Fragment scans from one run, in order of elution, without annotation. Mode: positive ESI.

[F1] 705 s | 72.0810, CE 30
Strong	72.0810
Weak	55.0547

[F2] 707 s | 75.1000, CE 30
Strong	75.0999
Weak	70.8796

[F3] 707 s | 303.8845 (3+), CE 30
Strong	226.8943	280.8686
Medium	208.8840
Weak	70.8766	111.1164	121.6734	144.8801	190.3916	254.8861	298.8791	345.4837	837.3546

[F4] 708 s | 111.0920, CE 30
Strong	111.0920
Medium	70.0654

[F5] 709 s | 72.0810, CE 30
Strong	72.0810
Weak	55.0546

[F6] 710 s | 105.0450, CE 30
Strong	105.0703

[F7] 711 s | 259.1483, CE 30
Strong	197.8918	215.9020	253.8823
Medium	66.7524	110.4200	130.7299

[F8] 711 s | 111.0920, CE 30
Strong	111.0920
Medium	70.0654

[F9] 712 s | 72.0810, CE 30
Strong	72.0810
Weak	55.0546

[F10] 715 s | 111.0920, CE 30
Strong	111.0920
Medium	70.0654

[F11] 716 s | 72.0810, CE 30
Strong	72.0810
Weak	55.0548

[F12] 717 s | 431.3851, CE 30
Strong	51.6632	76.5832	82.5668	92.4761	92.5343	136.6219	158.6936	354.4515

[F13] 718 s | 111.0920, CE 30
Strong	111.0920
Medium	70.0653

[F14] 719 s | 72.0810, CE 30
Strong	72.0810
Weak	55.0546

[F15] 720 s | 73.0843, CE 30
Strong	73.0843
Weak	60.5587

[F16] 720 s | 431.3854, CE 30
Strong	67.0548	95.0865	113.1034	272.2119

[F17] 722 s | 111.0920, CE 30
Strong	111.0920
Medium	70.0654

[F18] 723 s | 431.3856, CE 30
Strong	73.0817	95.0858	201.1413	404.4730

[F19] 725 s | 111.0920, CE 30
Strong	111.0920
Medium	70.0654

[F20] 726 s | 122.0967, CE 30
Strong	122.0967
Weak	79.0545

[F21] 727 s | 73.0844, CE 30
Strong	73.0843
Weak	59.1916

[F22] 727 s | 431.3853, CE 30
Strong	62.8574	95.0862	411.5970

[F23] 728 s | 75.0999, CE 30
Strong	75.0999

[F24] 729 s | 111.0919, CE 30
Strong	111.0920
Medium	70.0654

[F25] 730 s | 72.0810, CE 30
Strong	72.0810
Weak	55.0547

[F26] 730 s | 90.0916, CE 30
Strong	55.6476

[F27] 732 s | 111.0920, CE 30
Strong	111.0920
Medium	70.0654

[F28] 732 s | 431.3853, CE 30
Strong	65.2635	90.2745	97.4277	102.2549	109.1018	121.1006	353.5811

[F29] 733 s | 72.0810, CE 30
Strong	72.0810
Weak	55.0547

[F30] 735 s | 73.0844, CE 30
Strong	73.0843
Weak	53.2329

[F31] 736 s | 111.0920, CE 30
Strong	111.0920
Medium	70.0654

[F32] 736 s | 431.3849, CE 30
Strong	77.9489	80.5247	81.0700	130.2562	195.4969

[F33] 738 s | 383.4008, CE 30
Strong	55.0864	74.9441	97.9012	179.3868

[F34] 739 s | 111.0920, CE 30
Strong	111.0920
Medium	70.0654

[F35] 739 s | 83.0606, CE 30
Strong	83.0606
Weak	55.0547

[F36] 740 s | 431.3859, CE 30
Strong	318.2758	330.6700	368.0211	386.8255

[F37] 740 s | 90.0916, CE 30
Strong	72.0811

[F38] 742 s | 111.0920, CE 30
Strong	111.0920
Medium	70.0654

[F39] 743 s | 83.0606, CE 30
Strong	83.0606
Weak	55.0546

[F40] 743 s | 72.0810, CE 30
Strong	72.0810
Weak	55.0547

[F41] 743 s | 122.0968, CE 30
Strong	122.0968
Weak	79.0544

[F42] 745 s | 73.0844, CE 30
Strong	73.0843
Weak	56.4562

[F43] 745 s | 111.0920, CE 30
Strong	111.0920
Medium	70.0654

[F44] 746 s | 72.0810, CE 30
Strong	72.0810
Weak	55.0546

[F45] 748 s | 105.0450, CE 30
Strong	52.8179	58.4084	58.8296	65.3006	90.8606	102.2648

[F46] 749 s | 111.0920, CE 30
Strong	111.0920
Medium	70.0654

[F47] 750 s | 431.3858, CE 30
Strong	58.8039	75.1336	86.1568	129.6390	358.2018	387.5766

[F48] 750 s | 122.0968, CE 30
Strong	122.0968
Weak	79.0546

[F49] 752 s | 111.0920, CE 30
Strong	111.0920
Medium	70.0654

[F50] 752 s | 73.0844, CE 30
Strong	73.0843
Weak	68.8925

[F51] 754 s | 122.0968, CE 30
Strong	122.0968
Weak	79.0546

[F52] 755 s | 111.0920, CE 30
Strong	111.0920
Medium	70.0654

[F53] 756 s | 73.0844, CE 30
Strong	73.0843
Weak	70.8282

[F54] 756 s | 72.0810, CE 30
Strong	72.0810
Weak	55.0546

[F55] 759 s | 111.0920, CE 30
Strong	111.0920
Medium	70.0653

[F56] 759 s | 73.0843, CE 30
Strong	73.0843
Weak	62.6699

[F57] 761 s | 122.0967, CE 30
Strong	122.0968
Weak	79.0543

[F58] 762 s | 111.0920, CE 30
Strong	111.0919
Medium	70.0653

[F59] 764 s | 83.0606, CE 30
Strong	83.0606
Weak	56.0499

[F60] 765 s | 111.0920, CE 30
Strong	111.0920
Medium	70.0654

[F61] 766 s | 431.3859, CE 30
Strong	92.0438	94.0397	232.0953	379.8362

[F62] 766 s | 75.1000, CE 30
Strong	75.1000

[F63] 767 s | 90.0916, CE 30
Strong	73.5891

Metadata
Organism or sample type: Homo sapiens
Instrument: Thermo Q Exactive Plus Orbitrap
Material: jejunum lumen supernatant
Time: time point 12
Method: HILIC, positive mode
Sample: factor: Time point 12
Dataset: Metabolomics Analysis of Time-Series Gastrointestinal Lumen Samples
